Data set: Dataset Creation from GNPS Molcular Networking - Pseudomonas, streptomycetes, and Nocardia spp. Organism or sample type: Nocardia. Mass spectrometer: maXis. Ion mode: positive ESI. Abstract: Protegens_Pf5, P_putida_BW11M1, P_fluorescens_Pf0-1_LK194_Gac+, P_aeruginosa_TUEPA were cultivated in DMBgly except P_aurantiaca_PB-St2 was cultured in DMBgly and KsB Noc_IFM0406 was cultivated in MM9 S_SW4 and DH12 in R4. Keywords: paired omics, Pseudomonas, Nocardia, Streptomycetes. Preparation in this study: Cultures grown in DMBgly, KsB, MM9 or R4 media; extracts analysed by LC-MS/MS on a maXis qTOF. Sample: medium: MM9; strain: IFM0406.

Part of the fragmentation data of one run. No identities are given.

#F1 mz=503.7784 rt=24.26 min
BIG PEAKS (25-100%): 319.2500, 347.2448, 364.2711
MID-SIZE PEAKS (5-25%): 86.0964, 113.0596, 188.1431, 194.1170, 260.2118, 275.2231, 276.2260, 282.1281, 294.2177, 316.2023, 324.0647, 348.2478, 365.2743, 369.0872, 416.2656

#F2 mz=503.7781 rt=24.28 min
BIG PEAKS (25-100%): 275.2234, 347.2444, 364.2709
MID-SIZE PEAKS (5-25%): 86.0964, 188.1435, 194.1179, 260.2120, 282.1280, 316.2021, 319.2498, 320.2538, 324.0643, 348.2477, 365.2751, 369.0872, 416.2662
SMALL PEAKS (0-5%): 311.0818, 333.2292

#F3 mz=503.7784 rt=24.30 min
BIG PEAKS (25-100%): 347.2447, 364.2718
MID-SIZE PEAKS (5-25%): 86.0965, 188.1436, 260.2122, 275.2240, 276.2259, 282.1277, 316.2022, 319.2499, 348.2482, 365.2741, 369.0869, 416.2664
SMALL PEAKS (0-5%): 263.1762, 294.2187, 311.0815, 333.2275

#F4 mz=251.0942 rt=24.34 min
BIG PEAKS (25-100%): 105.0335, 190.0864
MID-SIZE PEAKS (5-25%): 148.0759, 150.0550, 162.0928, 176.0701, 185.0467, 191.0910, 200.0707, 204.0655, 217.0744, 232.0978, 249.2327
SMALL PEAKS (0-5%): 59.0487, 113.0235, 160.0755, 232.1680, 249.0994

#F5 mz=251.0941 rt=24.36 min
BIG PEAKS (25-100%): 148.0758, 190.0867
MID-SIZE PEAKS (5-25%): 105.0337, 150.0553, 160.0758, 162.0905, 176.0709, 185.0472, 191.0902, 200.0709, 204.0662, 232.0963
SMALL PEAKS (0-5%): 59.0492, 113.0235, 147.0685, 149.0799, 173.0832, 249.1016

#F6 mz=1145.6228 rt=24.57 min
BIG PEAKS (25-100%): 125.0962, 253.1445, 401.2542, 507.3322, 523.2925, 543.3536, 544.3571, 671.4013, 813.5005, 814.5052
MID-SIZE PEAKS (5-25%): 283.1541, 347.2228, 402.2570, 487.2702, 525.3433, 617.3689, 635.3799, 777.4799

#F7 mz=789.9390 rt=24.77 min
BIG PEAKS (25-100%): 95.0494, 299.1758, 483.2135, 484.2168
MID-SIZE PEAKS (5-25%): 125.0970, 235.1332, 253.1433, 300.1785, 465.2029, 466.2058, 469.2589, 485.2181, 736.3790, 765.3607
SMALL PEAKS (0-5%): 96.0527, 239.1279, 301.1809, 454.2301

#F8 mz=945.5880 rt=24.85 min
BIG PEAKS (25-100%): 125.0962, 204.0871, 223.1686, 237.1488, 253.1447, 385.2581, 491.3390, 509.3491, 527.3575
MID-SIZE PEAKS (5-25%): 195.1384, 197.1552, 237.1853, 241.1807, 355.2491, 367.2485, 371.2212, 510.3487, 725.4634

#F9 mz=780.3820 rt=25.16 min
BIG PEAKS (25-100%): 95.0491, 411.0714
MID-SIZE PEAKS (5-25%): 123.0801, 125.0955, 253.1433, 412.0744, 413.0773, 429.0819, 452.0981, 473.3267, 691.4559
SMALL PEAKS (0-5%): 235.1326, 283.1556, 365.2696, 453.2441, 709.4711, 710.4733, 727.4803

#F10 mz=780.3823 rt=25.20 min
BIG PEAKS (25-100%): 95.0493, 411.0719
MID-SIZE PEAKS (5-25%): 123.0809, 125.0967, 235.1338, 253.1437, 412.0749, 429.0822, 435.1889, 473.3268, 691.4570
SMALL PEAKS (0-5%): 223.1692, 321.2431, 452.0984, 455.3157, 474.3310, 699.3646, 709.4695

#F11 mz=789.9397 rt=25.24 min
BIG PEAKS (25-100%): 95.0491, 299.1758, 483.2139, 484.2165
MID-SIZE PEAKS (5-25%): 125.0956, 235.1327, 253.1449, 283.1554, 300.1786, 454.2292, 465.2029, 466.2045, 765.3616
SMALL PEAKS (0-5%): 204.0866, 239.1650, 319.2256, 427.0423, 469.2573

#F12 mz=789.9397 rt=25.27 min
BIG PEAKS (25-100%): 95.0491, 299.1762, 483.2125, 484.2170
MID-SIZE PEAKS (5-25%): 235.1335, 253.1434, 300.1793, 465.2035, 469.2588, 485.2179, 765.3613, 766.3644
SMALL PEAKS (0-5%): 125.0961, 204.0866, 231.1374, 237.1859, 301.1817, 466.2085

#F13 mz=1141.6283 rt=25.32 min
BIG PEAKS (25-100%): 125.0964, 253.1438, 401.2537, 487.2695, 505.2806, 523.2918, 543.3531, 617.3692, 671.4011, 672.4048, 741.4578, 759.4703, 777.4792, 795.4891, 813.5001, 814.5052
MID-SIZE PEAKS (5-25%): 524.2932, 723.4457

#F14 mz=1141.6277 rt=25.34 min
BIG PEAKS (25-100%): 125.0964, 253.1439, 523.2905, 671.4013, 672.4042, 759.4688, 777.4798, 813.5006, 814.5050
MID-SIZE PEAKS (5-25%): 487.2699, 505.2803, 543.3536, 599.3585, 617.3687, 653.3896, 741.4575, 778.4831, 795.4891

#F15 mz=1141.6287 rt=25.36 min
BIG PEAKS (25-100%): 125.0964, 523.2912, 617.3691, 671.4003, 672.4045, 741.4573, 759.4696, 777.4789, 813.5007, 814.5039
MID-SIZE PEAKS (5-25%): 253.1434, 487.2696, 505.2805, 635.3807, 653.3900, 723.4485, 778.4820, 795.4908

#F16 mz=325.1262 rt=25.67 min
BIG PEAKS (25-100%): 305.1724, 323.1841
MID-SIZE PEAKS (5-25%): 89.0603, 101.0961, 217.0026, 233.1156, 261.0273, 285.2788, 306.1756
SMALL PEAKS (0-5%): 85.1012, 201.0077, 251.1249, 252.1286, 279.0414, 282.1265, 285.1376, 319.0350, 323.1431

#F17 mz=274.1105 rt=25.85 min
BIG PEAKS (25-100%): 271.0606, 272.0636, 274.1069
MID-SIZE PEAKS (5-25%): 58.9603, 99.9869, 120.0442, 206.0261, 216.0756, 217.0756, 230.0283, 230.1189, 232.0968, 244.0684, 245.0500, 254.0537, 261.1487
SMALL PEAKS (0-5%): 204.1039, 254.2469

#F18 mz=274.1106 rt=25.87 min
BIG PEAKS (25-100%): 272.0643, 274.1082
MID-SIZE PEAKS (5-25%): 99.9868, 120.0447, 214.0869, 216.0741, 230.0272, 254.0532, 257.1665, 261.1454, 271.0597
SMALL PEAKS (0-5%): 84.9598, 95.0859, 206.9802, 215.0716, 232.0959, 244.0689, 255.1468

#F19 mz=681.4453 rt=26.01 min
BIG PEAKS (25-100%): 681.4400
MID-SIZE PEAKS (5-25%): 95.0490
SMALL PEAKS (0-5%): 85.0655, 96.0528, 123.0815, 125.0960, 217.1223, 225.0376, 235.1333, 239.0539, 253.1427, 308.1386, 311.1346, 323.1830, 353.2300, 365.1795, 679.4039, 679.4380

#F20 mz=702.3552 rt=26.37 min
BIG PEAKS (25-100%): 95.0493, 453.2434
MID-SIZE PEAKS (5-25%): 89.0598, 96.0524, 103.0754, 133.0856, 147.1026, 191.1294, 253.1429, 426.2295, 429.2178, 435.2309, 435.7320, 444.2390, 453.7465, 525.2390, 563.5020, 699.3627

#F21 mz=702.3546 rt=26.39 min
BIG PEAKS (25-100%): 95.0493, 453.2431, 453.7447
MID-SIZE PEAKS (5-25%): 89.0599, 96.0527, 103.0755, 133.0863, 239.0538, 426.2283, 426.7296, 429.2166, 435.2336, 444.2393, 444.7424, 454.2445, 525.2394, 563.5038, 699.3649

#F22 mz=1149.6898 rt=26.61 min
BIG PEAKS (25-100%): 95.0494, 125.0964, 253.1440, 347.2222, 401.2540, 489.3220, 507.3316, 523.2922, 525.3437, 543.3535, 544.3563, 653.3917, 671.4012, 759.4701, 777.4803, 795.4887, 813.5020, 814.5047

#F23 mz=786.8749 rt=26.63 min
BIG PEAKS (25-100%): 95.0495
MID-SIZE PEAKS (5-25%): 85.0281, 96.0531
SMALL PEAKS (0-5%): 67.0541, 117.0920, 125.0973, 127.0388, 143.1070, 145.0489, 204.0889, 283.1555, 422.0871, 426.2257, 453.1917, 472.1848, 473.3244, 783.4832

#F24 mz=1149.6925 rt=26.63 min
BIG PEAKS (25-100%): 125.0962, 253.1436, 347.2231, 365.2319, 401.2535, 507.3318, 523.2902, 525.3426, 543.3544, 544.3571, 617.3694, 671.4022, 759.4703, 777.4799, 781.5125, 795.4907, 813.5005, 814.5038

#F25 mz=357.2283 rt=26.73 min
BIG PEAKS (25-100%): 357.2253
MID-SIZE PEAKS (5-25%): 315.1786
SMALL PEAKS (0-5%): 95.0853, 130.0858, 182.1207, 197.0706, 215.0815, 216.1031, 225.0637, 243.0757, 244.0970, 255.1485, 256.1551, 316.1822, 317.1855

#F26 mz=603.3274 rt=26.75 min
BIG PEAKS (25-100%): 435.2326, 444.2380, 453.2431, 453.7448
MID-SIZE PEAKS (5-25%): 95.0495, 272.1464, 291.1531, 300.1597, 309.1646, 327.1122, 417.2231, 417.7247, 426.2282, 426.7284, 435.7343, 444.7398, 454.2468, 454.7480

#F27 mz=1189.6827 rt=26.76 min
BIG PEAKS (25-100%): 1189.6692
MID-SIZE PEAKS (5-25%): 95.0491, 125.0961, 253.1431, 401.2558, 507.3349, 543.3544, 669.4060, 671.4050, 685.3810, 765.4274, 766.4332, 781.4041, 782.4058, 813.5008, 814.5051, 1171.6544, 1172.6592

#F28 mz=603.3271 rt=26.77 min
BIG PEAKS (25-100%): 444.2381, 453.2436, 453.7453
MID-SIZE PEAKS (5-25%): 95.0492, 272.1461, 282.1486, 291.1543, 300.1593, 309.1644, 327.1120, 417.2228, 426.2272, 426.7290, 435.2332, 435.7351, 444.7397, 445.2420, 454.2468

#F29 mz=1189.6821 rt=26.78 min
BIG PEAKS (25-100%): 1189.6702
MID-SIZE PEAKS (5-25%): 125.0962, 253.1435, 401.2537, 543.3536, 544.3567, 669.4061, 671.4011, 685.3846, 686.3862, 765.4275, 766.4330, 781.4051, 782.4095, 813.5005, 814.5033, 1171.6582
SMALL PEAKS (0-5%): 795.4885

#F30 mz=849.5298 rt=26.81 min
BIG PEAKS (25-100%): 125.0964, 143.1064, 204.0878, 235.1331, 247.1335, 253.1437, 347.2221
MID-SIZE PEAKS (5-25%): 95.0493, 195.1376, 223.1690, 237.1854, 239.1282, 265.1449, 369.2058, 387.2159, 401.2547, 423.2381, 487.2704

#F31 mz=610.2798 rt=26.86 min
BIG PEAKS (25-100%): 319.1634
MID-SIZE PEAKS (5-25%): 320.1665, 341.1713, 363.1530, 565.3246, 610.2747
SMALL PEAKS (0-5%): 89.0597, 95.0488, 270.1099, 321.1682, 364.1563

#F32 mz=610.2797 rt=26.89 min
BIG PEAKS (25-100%): 319.1632
MID-SIZE PEAKS (5-25%): 320.1668, 341.1710, 363.1536, 610.2742
SMALL PEAKS (0-5%): 89.0598, 95.0496, 270.1101, 321.1688, 364.1572, 565.3259

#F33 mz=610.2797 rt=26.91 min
BIG PEAKS (25-100%): 319.1632
MID-SIZE PEAKS (5-25%): 320.1671, 341.1711, 363.1533, 610.2754
SMALL PEAKS (0-5%): 95.0491, 270.1108, 321.1692, 364.1553, 565.3284, 608.3701

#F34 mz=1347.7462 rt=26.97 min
BIG PEAKS (25-100%): 125.0963, 283.1544, 401.2540, 525.3431, 543.3534, 544.3568, 671.4013, 777.4788, 795.4899, 813.5004, 814.5037
MID-SIZE PEAKS (5-25%): 95.0491, 253.1439, 507.3329, 672.4050, 741.4584, 759.4690, 815.5064

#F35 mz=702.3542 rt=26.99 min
BIG PEAKS (25-100%): 95.0492, 453.2436
MID-SIZE PEAKS (5-25%): 96.0523, 239.0529, 253.1439, 291.1549, 426.2276, 426.7278, 429.2169, 435.2343, 435.7348, 444.2372, 444.7388, 453.7469, 499.2231, 525.2389, 699.3653, 700.3660

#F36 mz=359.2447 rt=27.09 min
BIG PEAKS (25-100%): 359.2411
MID-SIZE PEAKS (5-25%): 357.2258
SMALL PEAKS (0-5%): 130.0869, 218.0812, 301.1983, 315.1775, 342.0191

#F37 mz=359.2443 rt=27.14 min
BIG PEAKS (25-100%): 359.2409
MID-SIZE PEAKS (5-25%): 357.2253
SMALL PEAKS (0-5%): 91.0543, 315.1779, 342.0201

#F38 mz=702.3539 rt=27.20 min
BIG PEAKS (25-100%): 95.0493, 426.2271, 435.2336, 444.2374, 453.2436, 453.7455
MID-SIZE PEAKS (5-25%): 96.0530, 291.1542, 426.7288, 429.2151, 435.7342, 443.2314, 444.7400, 445.2423, 452.2334, 454.2472, 525.2382, 699.3638

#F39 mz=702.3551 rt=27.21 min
BIG PEAKS (25-100%): 95.0492, 426.2279, 435.2331, 444.2382, 453.2433, 453.7451
MID-SIZE PEAKS (5-25%): 426.7295, 427.2301, 429.2188, 435.7346, 436.2348, 443.2316, 444.7406, 445.2423, 452.2357, 454.2455, 525.2379, 699.3625

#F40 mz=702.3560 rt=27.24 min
BIG PEAKS (25-100%): 95.0493, 426.2278, 435.2325, 444.2382, 453.2433, 453.7447
MID-SIZE PEAKS (5-25%): 96.0529, 291.1550, 426.7304, 429.2172, 435.7350, 436.2362, 443.2310, 444.7402, 445.2436, 454.2465, 525.2383, 699.3663

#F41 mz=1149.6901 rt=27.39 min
BIG PEAKS (25-100%): 125.0963, 253.1437, 401.2540, 543.3535, 544.3565, 671.4014, 795.4902, 813.5010, 814.5040
MID-SIZE PEAKS (5-25%): 489.3217, 507.3322, 523.2908, 525.3433, 617.3692, 653.3911, 672.4039, 759.4686, 777.4791

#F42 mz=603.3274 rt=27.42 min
BIG PEAKS (25-100%): 113.0597, 444.2375, 453.2435, 453.7448
MID-SIZE PEAKS (5-25%): 95.0495, 211.0950, 272.1461, 291.1543, 300.1588, 309.1629, 327.1111, 429.2155, 435.2324, 435.7350, 444.7393, 454.2458, 499.2204, 525.2378

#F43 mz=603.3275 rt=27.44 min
BIG PEAKS (25-100%): 444.2377, 453.2433, 453.7454
MID-SIZE PEAKS (5-25%): 69.0336, 95.0495, 113.0595, 211.0942, 272.1456, 291.1542, 300.1587, 327.1121, 345.1229, 429.2163, 435.2322, 444.7399, 454.2467, 499.2212, 525.2378

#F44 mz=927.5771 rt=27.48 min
BIG PEAKS (25-100%): 125.0963, 223.1688, 253.1441, 345.2056, 371.2219, 407.2444, 453.2629, 471.2756, 583.3628, 725.4608, 743.4747
MID-SIZE PEAKS (5-25%): 95.0493, 143.1064, 235.1322, 337.2372, 381.2279, 489.2862, 726.4652

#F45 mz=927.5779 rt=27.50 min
BIG PEAKS (25-100%): 95.0492, 125.0963, 143.1073, 223.1701, 235.1339, 253.1434, 357.2074, 371.2226, 453.2640, 601.3765, 725.4626
MID-SIZE PEAKS (5-25%): 355.2495, 375.2174, 407.2443, 471.2757, 565.3533, 583.3636, 761.4873

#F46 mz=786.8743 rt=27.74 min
BIG PEAKS (25-100%): 95.0491, 204.0871
MID-SIZE PEAKS (5-25%): 96.0523, 186.0770, 205.0908, 783.5055, 784.5114
SMALL PEAKS (0-5%): 85.0281, 126.0546, 127.0382, 145.0502, 251.0928, 283.1536, 426.2296, 454.1700

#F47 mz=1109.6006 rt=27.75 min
BIG PEAKS (25-100%): 95.0491, 125.0963, 253.1439, 469.2591, 487.2694, 505.2805, 523.2913, 599.3581, 617.3699, 671.4011, 672.4054, 723.4490, 741.4590, 759.4693, 777.4791, 795.4903, 813.5010, 814.5050

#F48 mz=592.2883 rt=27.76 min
BIG PEAKS (25-100%): 95.0492, 383.1388, 497.2436
MID-SIZE PEAKS (5-25%): 96.0522, 113.0596, 123.0802, 339.1123, 365.1289, 411.2064, 429.2168, 444.2366, 498.2466
SMALL PEAKS (0-5%): 89.0595, 291.1552, 384.1424, 401.1476, 430.2193, 443.2329

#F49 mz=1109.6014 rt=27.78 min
BIG PEAKS (25-100%): 95.0493, 125.0964, 253.1439, 469.2593, 487.2700, 505.2805, 523.2909, 599.3590, 617.3692, 653.3911, 671.4016, 672.4044, 723.4478, 741.4575, 759.4694, 777.4784, 813.5001, 814.5045

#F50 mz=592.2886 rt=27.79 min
BIG PEAKS (25-100%): 95.0491, 497.2435
MID-SIZE PEAKS (5-25%): 89.0602, 96.0522, 123.0804, 339.1118, 365.1288, 383.1381, 401.1507, 411.2043, 429.2172, 443.2317
SMALL PEAKS (0-5%): 113.0601, 279.0888, 384.1408, 444.2386, 498.2458, 525.2377

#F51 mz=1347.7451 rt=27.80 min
BIG PEAKS (25-100%): 125.0963, 401.2541, 525.3430, 543.3535, 544.3568, 671.4012, 795.4902, 813.5006, 814.5042
MID-SIZE PEAKS (5-25%): 95.0493, 283.1546, 507.3322, 672.4048, 759.4692, 777.4799, 778.4827, 796.4939, 815.5078

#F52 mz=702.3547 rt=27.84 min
BIG PEAKS (25-100%): 95.0492, 435.2331, 444.2386, 453.2437, 453.7451
MID-SIZE PEAKS (5-25%): 417.2226, 426.2279, 426.7294, 435.7348, 436.2349, 444.7405, 454.2467, 525.2382, 699.3631
SMALL PEAKS (0-5%): 291.1539, 429.2164, 445.2420, 454.7488

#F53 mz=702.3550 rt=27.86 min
BIG PEAKS (25-100%): 95.0492, 426.2278, 435.2328, 444.2380, 453.2435, 453.7452
MID-SIZE PEAKS (5-25%): 291.1541, 417.2230, 426.7295, 435.7346, 436.2361, 444.7404, 445.2410, 454.2461, 525.2376, 699.3636
SMALL PEAKS (0-5%): 427.2312, 429.2155

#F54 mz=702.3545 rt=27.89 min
BIG PEAKS (25-100%): 95.0493, 426.2278, 435.2332, 444.2380, 453.2433, 453.7450
MID-SIZE PEAKS (5-25%): 291.1537, 417.2218, 426.7291, 435.7346, 436.2366, 444.7393, 445.2416, 454.2462, 525.2385, 699.3630
SMALL PEAKS (0-5%): 427.2299, 454.7466

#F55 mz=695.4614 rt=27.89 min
BIG PEAKS (25-100%): 95.0492, 695.4559
MID-SIZE PEAKS (5-25%): 239.0529
SMALL PEAKS (0-5%): 96.0528, 143.1063, 253.1434, 283.1649, 293.1244, 311.1344, 319.0672, 395.2277, 413.2389, 418.2391, 445.2542, 445.7563, 509.2609, 661.3923, 679.4045

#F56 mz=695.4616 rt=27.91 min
BIG PEAKS (25-100%): 95.0492, 695.4565
MID-SIZE PEAKS (5-25%): 239.0528, 445.2543
SMALL PEAKS (0-5%): 96.0526, 143.1065, 235.1331, 253.1446, 283.1661, 293.1237, 311.1334, 413.2393, 418.2377, 445.7569, 446.2562, 509.2607, 661.3921, 679.4031

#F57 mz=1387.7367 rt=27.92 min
BIG PEAKS (25-100%): 401.2535, 543.3528, 544.3579, 813.5012, 814.5046, 1387.7228
MID-SIZE PEAKS (5-25%): 125.0963, 283.1544, 525.3428, 671.4023, 741.4596, 759.4688, 777.4791, 778.4821, 795.4891, 796.4934, 815.5062, 1372.6674

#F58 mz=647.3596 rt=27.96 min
BIG PEAKS (25-100%): 95.0493
MID-SIZE PEAKS (5-25%): 89.0596, 96.0522, 103.0754, 115.0753, 117.0908, 123.0808, 125.0963, 133.0859, 219.1598, 235.1325, 253.1438, 295.1646, 323.1608
SMALL PEAKS (0-5%): 101.0964, 217.1232, 283.1544, 375.2136

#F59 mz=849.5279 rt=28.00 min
BIG PEAKS (25-100%): 125.0963, 143.1064, 204.0873, 235.1329, 253.1437
MID-SIZE PEAKS (5-25%): 195.1380, 223.1689, 239.1282, 247.1329, 265.1432, 329.2109, 347.2219, 387.2161, 401.2542, 405.2266, 423.2386, 487.2696, 505.2798

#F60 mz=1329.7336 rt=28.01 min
BIG PEAKS (25-100%): 95.0492, 125.0963, 283.1543, 401.2539, 525.3433, 543.3536, 544.3571, 671.4016, 759.4687, 777.4799, 795.4903, 813.5005, 814.5043
MID-SIZE PEAKS (5-25%): 253.1439, 507.3326, 672.4033, 741.4586, 778.4831
